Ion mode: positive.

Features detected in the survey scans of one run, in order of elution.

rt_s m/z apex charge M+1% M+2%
1062 553.553 4.2e1 - - -
1062 573.512 3.7e1 - - -
1062 657.599 3.3e1 - - -
1062 494.464 2.3e1 - - -
1062 514.520 2.2e1 - - -
1063 567.565 5.7e1 - - -
1063 627.552 5.6e1 - - -
1063 524.516 5.1e1 - - -
1063 503.417 2.5e1 - - -
1063 673.526 1.7e1 - - -
1063 452.412 1.6e1 - - -
1063 547.496 4.3e1 - - -
1063 313.241 2.9e1 - - -
1063 518.465 2.8e1 - - -
1063 598.505 2.5e1 - - -
1063 304.975 2.1e1 - - -
1063 136.022 1.5e1 - - -
1064 696.651 3.5e1 - - -
1064 480.451 3.5e1 - - -
1064 466.428 2.4e1 - - -
1064 713.655 2.3e1 - - -
1064 555.580 2.3e1 - - -
1064 526.534 5.6e1 - - -
1064 496.480 3.5e1 - - -
1064 511.495 3.0e1 - - -
1064 694.498 2.4e1 - - -
1064 485.385 1.4e1 - - -
1065 563.517 5.5e1 - - -
1065 560.506 4.7e1 - - -
1065 537.519 4.4e1 - - -
1065 643.579 4.2e1 - - -
1065 677.662 3.7e1 - - -
1065 401.290 3.5e1 - - -
1065 498.506 2.6e1 - - -
1065 483.463 1.6e1 - - -
1065 419.330 1.3e1 - - -
1065 535.493 4.6e1 - - -
1065 718.718 3.9e1 - - -
1065 129.986 3.4e1 - - -
1065 533.475 3.4e1 - - -
1065 509.475 3.2e1 - - -
1065 545.476 3.2e1 - - -
1065 519.460 3.0e1 - - -
1065 313.234 2.8e1 - - -
1065 495.460 2.8e1 - - -
1065 541.545 2.8e1 - - -
1066 549.512 5.4e1 - - -
1066 670.622 5.0e1 - - -
1066 520.481 3.8e1 - - -
1066 508.485 3.5e1 - - -
1066 530.462 2.8e1 - - -
1066 493.449 2.7e1 - - -
1066 482.467 1.9e1 - - -
1067 577.547 5.6e1 - - -
1067 559.494 3.9e1 - - -
1067 625.653 3.4e1 - - -
1067 570.592 3.3e1 - - -
1067 217.107 3.0e1 - - -
1067 273.171 2.6e1 - - -
1067 399.308 2.2e1 - - -
1067 534.500 4.4e1 - - -
1067 639.665 3.2e1 - - -
1067 610.464 1.9e1 - - -
1070 520.717 4.1e1 - - -
1070 158.003 3.1e1 - - -
1071 169.977 5.5e1 - - -
1071 178.992 2.5e1 - - -
1071 108.960 1.8e1 - - -
1071 126.963 3.1e1 - - -
1071 163.993 2.2e1 - - -
1072 137.973 4.6e1 - - -
1072 425.762 3.2e1 - - -
1072 244.888 1.6e1 - - -
1072 575.650 1.5e1 - - -
1072 446.722 2.8e1 - - -
1073 370.838 4.9e1 - - -
1073 396.738 3.7e1 - - -
1073 325.828 1.8e1 - - -
1073 475.726 1.6e1 - - -
1073 211.893 1.4e1 - - -
1073 313.822 5.7e1 - - -
1073 341.814 5.6e1 - - -
1073 353.841 4.4e1 - - -
1073 212.883 2.2e1 - - -
1073 102.092 1.2e1 - - -
1074 174.957 4.5e1 - - -
1074 427.760 1.5e1 - - -
1074 293.860 4.5e1 - - -
1074 133.930 4.1e1 - - -
1075 140.959 3.0e1 - - -
1075 155.978 2.4e1 - - -
1075 358.810 4.1e1 - - -
1075 163.989 2.2e1 - - -
1075 204.960 1.4e1 - - -
1076 145.933 5.4e1 - - -
1076 151.952 1.7e1 - - -
1076 217.859 1.6e1 - - -
1076 113.016 1.4e1 - - -
1076 204.968 1.3e1 - - -
1076 111.517 1.1e1 - - -
1077 262.865 3.6e1 - - -
1077 102.013 9.8e0 - - -
1077 156.971 5.2e1 - - -
1077 185.986 3.1e1 - - -
1077 155.984 3.0e1 - - -
1077 513.827 1.2e1 - - -
1078 275.895 5.6e1 - - -
1078 176.968 1.8e1 - - -
1078 313.906 8.7e0 - - -
1078 363.787 5.6e1 - - -
1078 494.817 3.7e1 - - -
1078 256.894 3.1e1 - - -
1078 492.717 1.4e1 - - -
1078 100.007 1.0e1 - - -
1078 268.881 9.1e0 - - -
1079 131.970 2.4e1 - - -
1079 136.461 1.7e1 - - -
1079 377.775 1.1e1 - - -
1079 244.384 9.1e0 - - -
1079 302.897 8.6e0 - - -
1079 304.889 4.4e1 - - -
1079 180.991 2.0e1 - - -
1079 421.811 1.6e1 - - -
1079 148.471 1.3e1 - - -
1079 125.957 1.1e1 - - -
1079 112.519 1.0e1 - - -
1080 110.520 3.8e1 - - -
1080 137.985 3.1e1 - - -
1080 597.652 1.4e1 - - -
1080 153.002 2.0e1 - - -
1081 494.805 3.1e1 - - -
1081 276.895 2.8e1 - - -
1081 138.995 2.5e1 - - -
1081 257.896 1.2e1 - - -
1081 714.580 1.1e1 - - -
1082 185.984 2.5e1 - - -
1082 238.372 2.4e1 - - -
1082 513.819 1.0e1 - - -
1082 131.972 2.7e1 - - -
1082 144.986 2.0e1 - - -
1083 276.898 2.9e1 - - -
1083 230.890 1.6e1 - - -
1083 136.461 1.4e1 - - -
1083 642.648 1.3e1 - - -
1083 480.724 3.0e1 - - -
1083 509.725 2.5e1 - - -
1083 451.781 2.2e1 - - -
1084 494.823 2.1e1 - - -
1084 130.008 7.1e0 - - -
1084 115.970 5.2e1 - - -
1084 263.866 4.6e1 - - -
1084 304.886 3.6e1 - - -
1084 260.883 3.2e1 - - -
1084 184.987 2.6e1 - - -
1084 305.892 2.5e1 - - -
1084 109.022 1.7e1 - - -
1084 134.477 7.1e0 - - -
1085 318.796 3.7e1 - - -
1085 285.893 2.6e1 - - -
1085 218.872 2.0e1 - - -
1085 478.733 1.2e1 - - -
1085 482.725 1.0e1 - - -
1085 412.772 8.3e0 - - -
1085 597.652 1.6e1 - - -
1085 289.896 1.3e1 - - -
1085 595.657 1.1e1 - - -
1085 148.475 8.1e0 - - -
1086 235.871 1.4e1 - - -
1086 318.800 3.6e1 - - -
1087 242.887 1.4e1 - - -
1087 141.000 1.2e1 - - -
1087 185.922 1.2e1 - - -
1087 259.892 5.0e1 - - -
1088 143.964 4.2e1 - - -
1088 146.977 1.0e1 - - -
1088 129.949 9.7e0 - - -
1088 108.964 8.0e0 - - -
1088 100.510 1.8e1 - - -
1088 158.006 1.2e1 - - -
1088 137.985 1.1e1 - - -
1088 102.089 1.1e1 - - -
1089 117.938 3.3e1 - - -
1089 263.870 4.7e1 - - -
1089 244.871 3.4e1 - - -
1089 305.898 2.4e1 - - -
1089 509.723 2.4e1 - - -
1089 127.458 8.1e0 - - -
1089 278.894 7.3e0 - - -
1090 201.000 2.0e1 - - -
1090 238.372 1.2e1 - - -
1090 288.890 1.1e1 - - -
1090 365.793 1.0e1 - - -
1091 115.968 4.5e1 - - -
1091 481.730 1.5e1 - - -
1091 245.883 7.1e0 - - -
1091 361.792 1.3e1 - - -
1091 334.877 8.1e0 - - -
1092 126.965 2.0e1 - - -
1092 140.991 1.5e1 - - -
1092 101.966 7.1e0 - - -
